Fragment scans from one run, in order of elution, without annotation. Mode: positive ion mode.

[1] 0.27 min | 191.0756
#m/z;Abund
80.9456;0.04
122.9214;0.47
124.9230;0.04
132.0594;0.04
134.0159;0.08
174.0185;0.04
174.9921;0.17
191.0757;1.00

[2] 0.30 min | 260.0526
#m/z;Abund
84.0775;0.22
86.0940;0.13
110.0716;0.06
116.0687;0.06
129.0977;0.07
130.0822;0.12
147.0736;0.10
147.1126;0.23
175.1199;0.07
260.0536;1.00

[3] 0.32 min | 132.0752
#m/z;Abund
86.0936;0.69
87.0965;0.02
90.0525;0.16
132.0749;1.00

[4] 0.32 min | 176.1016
#m/z;Abund
84.0422;0.13
113.0681;0.14
116.0677;0.06
118.0840;0.08
129.1004;0.05
130.0478;0.17
130.0849;0.12
159.0755;1.00
160.0770;0.05
176.0989;0.86

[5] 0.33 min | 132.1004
#m/z;Abund
86.0936;0.96
87.0974;0.03
90.0522;0.03
132.1002;1.00

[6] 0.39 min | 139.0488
#m/z;Abund
93.0416;0.02
94.0649;0.01
95.0562;0.03
96.0662;0.01
98.9734;0.01
116.9828;0.01
121.0376;0.25
122.0441;0.01
134.9918;0.01
139.0485;1.00

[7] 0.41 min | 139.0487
#m/z;Abund
84.0795;0.01
93.0417;0.02
95.0568;0.02
98.9678;0.01
115.9947;0.01
116.9847;0.01
121.0380;0.17
129.0976;0.01
139.0490;1.00

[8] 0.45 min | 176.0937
#m/z;Abund
84.0415;0.23
104.0657;0.08
113.0690;0.21
114.0532;0.06
118.0834;0.09
129.0997;0.18
130.0475;0.43
130.0848;0.34
159.0767;0.36
176.0901;1.00

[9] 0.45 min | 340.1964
#m/z;Abund
75.0554;0.04
86.0931;0.36
132.1002;1.00
133.1019;0.11
134.0425;0.05
159.0111;0.04
203.1393;0.04
204.0803;0.03
211.1040;0.04
286.1107;0.03

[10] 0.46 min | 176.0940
#m/z;Abund
83.0574;0.04
84.0428;0.15
113.0688;0.04
118.0809;0.06
129.0993;0.11
130.0474;0.30
130.0839;0.19
159.0749;0.51
160.0777;0.05
176.0930;1.00

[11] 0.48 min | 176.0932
#m/z;Abund
113.0680;0.17
118.0845;0.22
119.0912;0.05
129.1002;0.25
130.0483;0.37
130.0839;0.39
131.0020;0.05
159.0723;0.37
160.0795;0.05
176.0912;1.00

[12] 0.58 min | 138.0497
#m/z;Abund
78.9794;0.48
91.0513;0.43
92.0545;0.32
95.0565;0.41
98.9737;1.00
116.9744;0.38
119.0332;0.38
124.9947;0.57
130.9974;0.32
132.9843;0.48

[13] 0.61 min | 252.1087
#m/z;Abund
120.0777;0.33
132.0987;0.13
136.0334;0.17
136.0598;1.00
137.0459;0.23
138.0510;0.20
201.1036;0.18
204.0832;0.33
205.0981;0.33
252.1103;0.68

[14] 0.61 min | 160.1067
#m/z;Abund
87.0986;0.06
93.0672;0.04
98.9739;0.10
116.0645;0.07
129.0983;0.04
131.0790;0.05
132.0832;0.05
141.9557;0.16
142.1208;0.05
160.1065;1.00

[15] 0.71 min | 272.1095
#m/z;Abund
130.9388;0.06
147.1151;0.06
198.9799;0.06
200.0504;0.09
231.1162;0.07
235.0808;0.07
239.1393;0.12
252.0793;0.08
255.0892;0.06
272.1107;1.00

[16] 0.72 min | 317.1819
#m/z;Abund
84.0782;0.65
87.0429;0.62
116.0680;0.99
116.9641;0.52
147.0717;0.89
147.1175;0.55
166.1218;0.65
200.1014;0.67
217.1048;0.65
300.1622;1.00

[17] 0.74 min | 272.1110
#m/z;Abund
102.0514;0.07
117.0475;0.06
168.0569;0.06
173.0926;0.09
178.0614;0.07
205.0190;0.06
221.0905;0.06
231.0003;0.07
249.0093;0.06
272.1128;1.00

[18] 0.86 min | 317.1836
#m/z;Abund
84.0758;0.68
128.0854;0.69
129.1010;0.85
143.1152;0.66
175.1221;0.91
185.1298;0.63
217.1156;0.88
297.1198;0.71
299.1422;0.65
317.1844;1.00

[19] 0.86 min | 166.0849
#m/z;Abund
84.0787;0.09
84.9556;0.10
105.0440;0.04
120.0788;1.00
121.0813;0.17
129.0993;0.08
143.9952;0.06
149.0613;0.09
162.0073;0.05
166.0852;0.57

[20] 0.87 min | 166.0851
#m/z;Abund
84.9571;0.05
120.0787;1.00
121.0799;0.07
131.0475;0.03
143.9988;0.04
149.0578;0.04
166.0846;0.77

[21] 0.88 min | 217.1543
#m/z;Abund
98.9728;0.19
130.0858;0.27
155.9617;0.19
159.0605;0.28
173.9888;0.19
185.1301;0.20
198.1222;0.23
199.1114;0.17
209.0266;0.18
217.1554;1.00

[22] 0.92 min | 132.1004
#m/z;Abund
85.0621;0.11
86.0937;1.00
87.0420;0.05
103.0512;0.11
104.0549;0.06
108.9519;0.05
109.0710;0.05
112.0260;0.04
132.1006;0.65

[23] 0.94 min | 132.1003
#m/z;Abund
77.0355;0.07
86.0931;1.00
87.0886;0.13
98.0942;0.07
103.0501;0.64
104.0587;0.10
115.0364;0.08
132.1014;0.99

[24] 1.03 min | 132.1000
#m/z;Abund
86.0936;0.86
87.0792;0.07
92.9461;0.07
98.9731;0.09
102.9717;0.08
103.0506;0.98
104.0569;0.11
118.0211;0.06
132.1004;1.00

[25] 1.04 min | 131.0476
#m/z;Abund
84.0412;0.05
84.9576;0.09
86.0932;0.23
102.0114;0.06
103.0518;1.00
104.0526;0.05
113.0575;0.06
120.0140;0.06
131.0450;0.14

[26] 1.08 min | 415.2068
#m/z;Abund
120.0792;0.11
126.0532;0.30
137.0454;0.14
186.0754;0.41
187.1050;0.10
204.0855;1.00
205.0870;0.11
250.1266;0.96
251.1330;0.17
259.1545;0.10

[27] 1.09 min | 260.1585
#m/z;Abund
84.0796;0.20
86.0948;0.16
130.0909;0.27
143.1184;0.23
197.1226;0.22
204.0457;0.20
216.0659;0.23
242.1555;0.37
243.1268;0.20
260.1552;1.00

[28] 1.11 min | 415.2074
#m/z;Abund
126.0540;0.27
137.0442;0.20
144.0666;0.17
166.0865;0.14
187.1094;0.18
204.0854;0.81
205.0829;0.12
250.1292;1.00
251.1306;0.13
369.1027;0.11

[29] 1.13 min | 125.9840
#m/z;Abund
84.0398;0.13
84.9564;1.00
108.0428;0.06
125.9829;0.11

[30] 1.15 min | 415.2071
#m/z;Abund
126.0541;0.24
138.0527;0.09
144.0622;0.25
166.0900;0.09
186.0768;0.25
204.0861;0.75
205.0888;0.07
250.1265;1.00
251.1337;0.12
369.1150;0.12

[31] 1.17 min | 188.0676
#m/z;Abund
79.0489;0.04
86.0948;0.11
88.0297;0.05
113.9632;0.05
118.0839;0.15
132.1010;0.25
136.1124;0.04
143.1158;0.37
171.1139;0.11
188.0682;1.00

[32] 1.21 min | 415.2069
#m/z;Abund
120.0797;0.18
126.0521;0.24
137.0438;0.16
144.0662;0.27
166.0839;0.11
186.0772;0.23
204.0862;0.88
250.1283;1.00
251.1278;0.15
283.0981;0.09

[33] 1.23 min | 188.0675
#m/z;Abund
86.0935;0.11
127.0370;0.04
132.1010;0.28
141.0661;0.11
143.1152;0.54
144.1209;0.08
163.9616;0.07
171.1112;0.11
175.1164;0.06
188.0668;1.00

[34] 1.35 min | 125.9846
#m/z;Abund
84.9575;1.00
85.9598;0.06
102.9688;0.12
114.0240;0.05
125.9852;0.13

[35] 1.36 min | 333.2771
#m/z;Abund
84.0773;0.26
86.0945;0.36
130.0926;0.20
166.0798;0.24
173.1274;0.35
187.1150;0.37
244.0754;0.20
272.1099;0.26
331.2598;1.00
333.2758;0.98

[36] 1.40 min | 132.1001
#m/z;Abund
86.0931;0.46
103.0532;0.14
132.0999;1.00

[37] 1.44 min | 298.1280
#m/z;Abund
84.0779;0.22
130.0621;0.48
131.0540;0.27
132.0806;0.22
166.0702;0.34
198.0914;0.22
234.1118;0.92
262.1102;0.62
280.1173;1.00
281.1201;0.24

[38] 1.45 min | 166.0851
#m/z;Abund
84.9560;0.11
86.0944;0.06
96.0417;0.03
120.0787;1.00
121.0816;0.03
125.0277;0.03
140.0430;0.03
149.0577;0.06
162.0106;0.04
166.0855;0.82

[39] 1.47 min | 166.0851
#m/z;Abund
84.9557;0.10
89.0576;0.05
120.0788;1.00
121.0826;0.10
125.9856;0.09
131.0483;0.09
143.9970;0.09
149.0859;0.04
162.0037;0.04
166.0846;0.61

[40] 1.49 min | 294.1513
#m/z;Abund
86.0968;0.25
110.0666;0.15
120.0784;0.60
147.0726;0.15
148.0615;0.17
230.1385;0.35
258.1362;0.16
276.1426;1.00
279.1404;0.28
280.1208;0.18

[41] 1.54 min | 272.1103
#m/z;Abund
84.0419;0.05
84.0788;0.06
86.0932;0.13
127.0834;0.04
129.0998;0.04
147.1143;0.04
173.0919;0.05
175.1189;0.06
215.1390;0.04
272.1105;1.00

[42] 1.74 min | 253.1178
#m/z;Abund
84.0405;0.10
84.0771;0.20
86.0942;0.34
120.0784;0.67
129.1037;0.25
166.0847;0.87
207.1129;0.21
235.1078;0.13
235.1534;0.15
253.1183;1.00

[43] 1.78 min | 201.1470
#m/z;Abund
86.0941;1.00
87.0973;0.04
112.0857;0.04
129.0999;0.06
156.1107;0.06
158.0899;0.11
175.1173;0.47
177.1180;0.06
188.0703;0.05
201.1467;0.72

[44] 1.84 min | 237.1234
#m/z;Abund
84.0772;0.17
86.0935;0.56
110.0720;0.15
111.0726;0.13
120.0773;0.41
129.1033;0.22
130.0845;0.16
166.0855;1.00
223.1545;0.12
237.1254;0.55

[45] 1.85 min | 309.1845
#m/z;Abund
86.0936;1.00
116.0686;0.08
129.1011;0.15
147.1097;0.09
173.1284;0.13
175.1183;0.27
187.1438;0.11
201.1259;0.11
215.1387;0.22
309.1833;0.38

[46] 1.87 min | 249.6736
#m/z;Abund
86.0935;0.99
87.0966;0.06
116.0691;0.03
140.0799;0.05
158.0896;0.06
175.1180;0.44
199.1787;1.00
200.1841;0.14
227.1741;0.40
228.1779;0.07

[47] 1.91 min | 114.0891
#m/z;Abund
90.9456;0.03
108.9535;0.03
114.0895;1.00

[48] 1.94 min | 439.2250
#m/z;Abund
110.0687;0.05
143.1165;0.15
171.1115;0.26
215.1384;0.11
227.1019;0.05
354.1717;1.00
354.6737;0.31
355.1747;0.08
389.6910;0.08
439.2241;0.24

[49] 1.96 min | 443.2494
#m/z;Abund
116.0685;0.08
181.1330;0.12
199.1441;0.15
227.1019;0.33
282.1830;0.05
328.1868;0.15
364.2023;0.05
426.2279;0.05
441.2454;0.05
443.2502;1.00

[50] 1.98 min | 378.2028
#m/z;Abund
86.0940;0.11
116.0686;0.36
136.0743;1.00
217.1347;0.10
246.1124;0.11
263.1395;0.88
264.1404;0.10
279.1342;0.30
376.1969;0.11
378.2034;0.96

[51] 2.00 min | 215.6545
#m/z;Abund
84.0783;0.17
86.0946;1.00
116.0685;0.14
129.0994;0.26
130.0873;0.10
143.1155;0.24
168.1384;0.15
172.1151;0.11
211.1518;0.10
214.1451;0.43

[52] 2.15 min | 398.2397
#m/z;Abund
86.0939;1.00
141.0988;0.12
175.1185;0.29
199.1086;0.11
199.1797;0.97
227.1756;0.85
285.1572;0.25
298.2122;0.19
384.1917;0.23
398.2417;0.57

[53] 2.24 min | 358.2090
#m/z;Abund
86.0943;0.39
116.0684;0.16
156.1019;0.12
175.1185;0.12
197.1273;0.14
201.1221;1.00
215.1374;0.12
229.1206;0.15
244.1550;0.12
246.1555;0.13

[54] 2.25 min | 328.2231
#m/z;Abund
86.0942;0.13
129.1001;0.05
169.1343;0.06
197.1251;0.05
213.1270;0.06
215.1391;0.50
216.1421;0.07
229.1542;0.43
230.1560;0.05
328.2234;1.00

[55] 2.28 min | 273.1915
#m/z;Abund
86.0940;0.33
110.0684;0.12
120.0810;0.17
130.0467;0.11
130.0850;0.11
147.1145;0.16
160.1075;0.14
171.1105;0.14
214.1440;0.27
273.1926;1.00

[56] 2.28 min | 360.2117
#m/z;Abund
86.0938;1.00
116.0679;0.33
120.0779;0.62
201.1210;0.45
215.1381;0.46
228.1348;0.38
229.1167;0.36
242.1515;0.45
243.1355;0.50
360.2082;0.53

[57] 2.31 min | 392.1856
#m/z;Abund
86.0939;0.30
110.0687;0.13
120.0791;0.25
129.1022;0.16
243.1343;0.15
244.1631;0.11
245.1142;0.45
249.1374;0.20
279.1317;0.14
392.1820;1.00

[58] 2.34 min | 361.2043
#m/z;Abund
86.0940;0.77
116.0689;0.22
120.0789;0.65
215.1379;0.25
221.1287;1.00
229.1181;0.43
243.1345;0.87
249.1239;0.28
359.2287;0.30
361.2020;0.85

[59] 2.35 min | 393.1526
#m/z;Abund
86.0948;0.14
116.0676;0.09
120.0808;0.14
136.0719;0.12
216.0878;1.00
217.0898;0.17
240.0855;0.34
245.1124;0.26
300.1099;0.46
393.1514;0.75

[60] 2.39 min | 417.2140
#m/z;Abund
86.0935;0.24
116.0675;0.17
120.0789;0.24
173.0895;0.50
217.1311;0.22
228.1332;0.12
245.1286;0.34
270.1449;0.47
302.1453;0.15
417.2145;1.00

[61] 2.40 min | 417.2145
#m/z;Abund
86.0950;0.36
116.0699;0.25
120.0788;0.21
173.0922;0.37
217.1290;0.11
245.1270;0.19
270.1448;0.44
302.1487;0.13
415.2500;0.13
417.2147;1.00

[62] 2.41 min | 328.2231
#m/z;Abund
86.0942;0.24
116.0683;0.33
167.1540;0.06
184.0953;0.04
185.1645;0.07
196.1320;0.11
213.1591;0.84
214.1633;0.07
229.1550;0.31
328.2231;1.00

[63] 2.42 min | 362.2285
#m/z;Abund
84.0783;0.18
86.0945;0.80
116.0688;0.48
120.0788;0.40
136.0739;0.25
231.1698;0.37
255.1456;0.20
326.7121;1.00
360.2000;0.80
362.2307;0.99

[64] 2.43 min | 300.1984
#m/z;Abund
86.0931;0.62
120.0770;0.30
129.0999;0.28
159.0641;0.30
159.0889;1.00
193.1378;0.38
202.1061;0.24
216.1230;0.31
285.1216;0.67
300.1945;0.72

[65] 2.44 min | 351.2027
#m/z;Abund
86.0938;0.31
116.0686;0.10
120.0786;0.17
123.0532;1.00
136.0719;0.19
187.1110;0.11
208.1412;0.21
233.1653;0.15
236.1393;0.88
351.2028;0.75

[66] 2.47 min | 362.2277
#m/z;Abund
86.0937;0.42
104.0498;0.27
120.0788;0.56
129.1010;0.27
229.1534;0.38
245.1280;0.23
247.1187;0.59
326.7097;0.47
360.1939;0.83
362.2274;1.00

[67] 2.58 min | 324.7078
#m/z;Abund
84.0780;0.14
86.0940;1.00
120.0791;0.40
129.0995;0.23
147.1118;0.16
199.1791;0.47
204.1340;0.34
227.1736;0.21
275.1704;0.14
324.7104;0.24

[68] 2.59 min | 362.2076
#m/z;Abund
116.0682;0.19
120.0788;0.37
201.1372;0.07
202.1226;0.04
230.1173;0.08
247.1432;0.57
248.1470;0.10
263.1389;0.38
264.1425;0.06
362.2076;1.00

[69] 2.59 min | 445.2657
#m/z;Abund
86.0938;0.88
116.0680;0.21
129.1006;0.23
136.0738;0.21
203.1379;0.63
215.1383;0.56
229.1504;0.21
243.1344;0.83
356.2187;0.26
445.2668;1.00

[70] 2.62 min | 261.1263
#m/z;Abund
86.0934;0.29
102.0344;0.09
120.0788;0.15
121.0815;0.09
129.0992;0.09
158.1066;0.09
172.0795;0.10
179.9568;0.10
215.1157;0.09
261.1267;1.00

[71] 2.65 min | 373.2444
#m/z;Abund
86.0937;1.00
120.0787;0.18
131.1153;0.15
132.1005;0.22
197.1284;0.35
215.1363;0.35
242.1507;0.68
243.1345;0.80
371.2279;0.19
373.2468;0.54

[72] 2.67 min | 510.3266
#m/z;Abund
86.0946;0.22
116.0685;0.18
120.0778;0.16
136.0737;0.21
169.1318;0.39
197.1274;0.51
312.1926;1.00
395.2665;0.20
508.2736;0.18
510.3283;0.69

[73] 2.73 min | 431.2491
#m/z;Abund
86.0938;1.00
120.0809;0.15
136.0740;0.17
159.0764;0.20
187.0720;0.22
245.1853;0.40
300.1578;0.44
413.2332;0.19
429.2401;0.31
431.2504;0.57

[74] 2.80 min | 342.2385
#m/z;Abund
86.0941;0.67
116.0670;0.16
129.1012;0.17
183.1514;0.23
185.1639;0.63
211.1440;0.29
213.1584;0.53
229.1551;1.00
340.1903;0.19
342.2391;0.85

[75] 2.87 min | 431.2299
#m/z;Abund
86.0927;0.61
120.0785;0.56
129.1008;0.22
141.0992;0.31
143.1153;0.24
169.0970;0.53
217.1322;0.26
229.1517;0.23
316.1623;0.44
431.2302;1.00

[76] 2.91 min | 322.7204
#m/z;Abund
84.0419;0.08
86.0934;0.56
120.0790;0.10
130.0838;0.20
143.1165;1.00
144.1190;0.12
147.1095;0.17
171.1099;0.24
183.1470;0.11
187.1421;0.15

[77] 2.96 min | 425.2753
#m/z;Abund
86.0944;0.16
110.0693;0.39
116.0683;0.12
120.0787;0.23
183.1487;0.38
197.1269;0.15
211.1428;0.76
213.1244;0.16
310.2140;0.54
425.2760;1.00

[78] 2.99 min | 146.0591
#m/z;Abund
85.9429;0.02
91.0508;0.04
105.0652;0.02
117.0529;0.02
118.0634;0.59
119.0635;0.02
122.0158;0.03
128.9507;0.01
146.0590;1.00

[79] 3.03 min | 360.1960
#m/z;Abund
86.0939;0.25
104.0507;0.17
199.1799;0.19
215.1190;0.08
227.1741;0.26
229.1022;0.24
229.1541;1.00
230.1598;0.09
358.2702;0.10
360.1960;0.89

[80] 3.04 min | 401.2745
#m/z;Abund
86.0935;0.91
116.0677;0.39
120.0787;0.35
129.0998;0.43
136.0735;0.64
143.1154;0.56
229.1543;1.00
231.1671;0.37
245.1838;0.46
401.2803;0.52

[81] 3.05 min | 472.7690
#m/z;Abund
86.0935;0.41
101.0687;0.12
169.1335;0.16
197.1308;0.12
215.1355;0.12
229.1521;0.16
242.1506;0.24
428.2621;0.39
429.2665;0.12
472.7694;1.00

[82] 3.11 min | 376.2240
#m/z;Abund
86.0929;0.39
110.0677;0.13
120.0789;0.48
129.1013;0.15
217.1340;0.21
229.1544;0.38
245.1336;0.24
263.1382;0.46
374.2386;0.19
376.2235;1.00

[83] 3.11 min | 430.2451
#m/z;Abund
84.0794;0.12
86.0933;0.36
116.0676;0.15
120.0788;0.39
136.0728;0.22
216.1216;0.42
263.1049;0.12
422.8800;0.17
428.1852;0.13
430.2446;1.00

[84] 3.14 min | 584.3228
#m/z;Abund
86.0932;0.29
120.0780;0.29
183.1491;0.44
201.1232;0.35
211.1442;0.33
479.2567;0.59
479.7522;0.27
581.2869;0.24
582.3051;0.27
584.3223;1.00

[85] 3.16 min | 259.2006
#m/z;Abund
86.0936;0.18
146.1195;0.09
160.1315;0.64
185.1645;0.06
191.1213;0.04
213.1581;0.09
223.0445;0.06
242.1196;0.04
257.1255;0.05
259.2019;1.00

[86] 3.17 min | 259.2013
#m/z;Abund
86.0928;0.19
146.1210;0.16
148.1095;0.07
160.1312;0.63
185.1647;0.08
194.1178;0.07
212.1288;0.07
213.1609;0.08
240.1263;0.06
259.2024;1.00

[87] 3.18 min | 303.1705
#m/z;Abund
84.0786;0.30
86.0915;0.15
124.0740;0.29
140.0669;0.12
142.0616;0.13
175.1207;0.12
180.1016;1.00
216.1077;0.17
301.1542;0.12
303.1727;0.66

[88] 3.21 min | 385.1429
#m/z;Abund
86.0938;0.17
116.0696;0.25
120.0780;0.11
126.0523;0.09
180.1010;0.59
181.1024;0.13
245.1295;0.17
273.1200;0.16
303.1704;1.00
304.1741;0.12

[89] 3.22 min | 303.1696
#m/z;Abund
127.0757;0.19
180.0997;1.00
191.1096;0.28
247.1223;0.22
249.3041;0.20
261.1332;0.21
261.1577;0.19
274.1304;0.19
301.2048;0.25
303.1655;0.51

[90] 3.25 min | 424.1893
#m/z;Abund
86.0940;0.11
120.0791;0.11
124.0746;0.09
168.1370;0.08
180.1012;1.00
181.1044;0.06
303.1698;0.80
304.1725;0.14
310.1757;0.06
422.2521;0.08

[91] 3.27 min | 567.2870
#m/z;Abund
86.0931;0.09
136.0739;0.76
207.1230;0.10
235.1169;0.27
265.1176;0.21
293.1136;0.22
340.1957;0.09
437.2506;0.18
564.2988;0.11
567.2878;1.00

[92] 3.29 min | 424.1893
#m/z;Abund
124.0737;0.21
129.1001;0.11
138.0896;0.12
180.1011;0.85
181.1051;0.15
303.1701;1.00
304.1726;0.20
359.1322;0.09
422.2345;0.11
424.1909;0.10

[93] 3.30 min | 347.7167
#m/z;Abund
86.0933;1.00
110.0690;0.17
132.0999;0.79
178.1330;0.09
203.1381;0.16
223.1537;0.25
247.1530;0.08
251.1514;0.36
268.1747;0.07
282.1684;0.18

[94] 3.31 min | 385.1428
#m/z;Abund
86.0945;0.23
116.0690;0.10
120.0782;0.32
124.0747;0.25
126.0561;0.09
147.1139;0.07
179.0935;0.10
180.1012;1.00
181.1035;0.12
303.1703;0.63

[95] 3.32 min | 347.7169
#m/z;Abund
86.0940;1.00
110.0684;0.21
132.1007;0.91
133.1031;0.11
178.1331;0.19
203.1390;0.23
223.1545;0.29
251.1497;0.26
282.1690;0.39
302.1638;0.08

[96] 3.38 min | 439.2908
#m/z;Abund
86.0936;0.39
116.0678;0.36
183.1468;0.28
200.1255;0.26
211.1447;0.65
215.1372;0.28
228.1237;0.66
324.2250;0.47
327.1917;0.72
439.2917;1.00

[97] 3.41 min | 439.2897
#m/z;Abund
86.0935;0.36
116.0682;0.37
183.1497;0.23
200.1271;0.14
211.1439;0.60
215.1377;0.16
229.1562;0.20
324.2309;0.38
327.1900;0.29
439.2921;1.00

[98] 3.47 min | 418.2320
#m/z;Abund
86.0937;0.21
120.0771;0.21
159.0912;0.28
229.1514;0.12
241.1307;0.14
258.1587;0.12
294.1550;0.21
321.1830;0.14
416.2646;0.27
418.2314;1.00

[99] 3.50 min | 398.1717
#m/z;Abund
86.0943;0.12
130.0638;0.07
209.1045;0.07
213.1223;1.00
214.1271;0.12
227.1175;0.66
228.1208;0.11
255.1119;0.49
283.1046;0.36
398.1723;0.97

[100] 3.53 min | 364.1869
#m/z;Abund
116.0679;0.23
120.0789;0.16
193.1314;0.17
223.1453;0.15
239.1413;0.16
292.2018;0.13
320.2004;0.20
336.1922;0.72
337.1964;0.31
364.1909;1.00

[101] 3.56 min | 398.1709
#m/z;Abund
86.0930;0.06
158.0606;0.06
209.1079;0.08
213.1221;0.21
214.1258;0.05
227.1175;1.00
228.1202;0.16
255.1123;0.40
283.1059;0.20
398.1721;0.54

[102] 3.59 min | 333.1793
#m/z;Abund
143.1167;0.03
147.0748;0.04
194.0826;0.06
215.1645;0.04
216.1039;0.05
236.1256;0.44
237.1271;0.04
315.1925;0.05
324.6795;0.04
333.1793;1.00

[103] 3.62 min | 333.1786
#m/z;Abund
216.1027;0.03
218.1152;0.05
219.1165;0.04
236.1232;0.31
286.1364;0.03
299.1922;0.03
319.1609;0.07
331.1882;0.05
331.2554;0.05
333.1789;1.00

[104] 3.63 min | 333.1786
#m/z;Abund
120.0788;0.11
166.0839;0.16
218.1084;0.06
236.1241;0.41
237.1267;0.09
265.1383;0.06
299.1875;0.07
319.1671;0.10
331.2146;0.07
333.1786;1.00

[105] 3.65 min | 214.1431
#m/z;Abund
99.0794;0.11
116.0686;0.66
117.0696;0.09
168.1325;0.04
193.0861;0.08
201.0954;0.06
202.1369;0.04
211.0711;0.04
212.1139;0.05
214.1444;1.00

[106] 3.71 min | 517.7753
#m/z;Abund
86.0944;0.48
110.0705;0.20
120.0780;0.25
143.1163;0.17
159.0897;0.24
195.0887;0.19
472.9278;0.60
473.2588;0.27
515.2855;0.38
515.3495;1.00

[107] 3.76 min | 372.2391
#m/z;Abund
85.0270;0.09
133.0647;0.09
147.1140;0.20
157.1026;0.14
193.1182;0.18
215.1365;0.28
257.1869;0.14
274.1912;0.17
353.2487;0.11
372.2380;1.00

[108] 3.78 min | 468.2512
#m/z;Abund
86.0932;0.35
120.0809;0.13
167.0927;0.13
271.1459;0.15
285.1609;0.47
312.1631;0.14
343.1603;0.41
344.1711;1.00
345.1775;0.28
468.2457;0.90

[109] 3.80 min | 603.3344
#m/z;Abund
86.0931;0.67
136.0757;0.34
159.0889;0.23
199.1802;0.32
227.1724;0.25
244.1644;0.32
600.3541;0.21
601.3183;0.27
601.3575;0.28
603.3317;1.00

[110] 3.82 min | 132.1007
#m/z;Abund
75.0169;0.08
86.0939;0.90
87.0964;0.07
91.0501;0.05
116.0368;0.06
118.9827;0.06
121.0682;0.04
132.0994;1.00

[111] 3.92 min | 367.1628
#m/z;Abund
86.0932;0.02
138.0484;0.02
147.1124;0.02
154.1213;0.02
270.1105;0.17
271.1153;0.02
330.1699;0.02
350.2001;0.02
365.1971;0.03
367.1630;1.00

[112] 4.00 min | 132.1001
#m/z;Abund
86.0939;1.00
87.0973;0.12
104.0075;0.04
113.9613;0.04
121.0331;0.07
122.0238;0.08
132.0994;0.90

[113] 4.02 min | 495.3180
#m/z;Abund
86.0931;0.07
159.0915;0.06
184.0730;0.16
184.1317;0.09
213.1227;1.00
214.1253;0.10
312.1950;0.12
462.2632;0.06
480.2820;0.06
495.3175;0.06

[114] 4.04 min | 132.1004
#m/z;Abund
86.0933;1.00
87.0940;0.05
90.9013;0.04
113.9619;0.13
132.1010;0.73

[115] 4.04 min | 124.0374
#m/z;Abund
78.0336;0.03
105.0621;0.05
124.0378;1.00

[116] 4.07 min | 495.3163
#m/z;Abund
86.0930;0.05
130.0855;0.05
133.0319;0.05
184.0737;0.10
184.1339;0.06
189.1258;0.06
213.1232;1.00
214.1236;0.14
283.1916;0.05
312.1906;0.16

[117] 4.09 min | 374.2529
#m/z;Abund
85.0268;0.08
97.0610;0.08
99.0768;0.09
137.0961;0.10
149.1315;0.10
167.1412;0.13
189.1080;0.08
277.2189;0.11
372.2512;0.09
374.2551;1.00

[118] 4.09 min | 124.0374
#m/z;Abund
96.0421;0.08
105.9356;0.04
113.9592;0.15
115.9371;0.06
124.0376;1.00

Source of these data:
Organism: Mus musculus
Instrument: maXis
Strain: C57Bl/6
Antibiotics: none
Health: NASH, HCC, no IgA
Method: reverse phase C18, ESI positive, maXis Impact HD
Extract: ethanol-water (9:1)
Genotype: Iga knockout
Material: feces
Treatment: high-fat diet
Time: 11 months
Study: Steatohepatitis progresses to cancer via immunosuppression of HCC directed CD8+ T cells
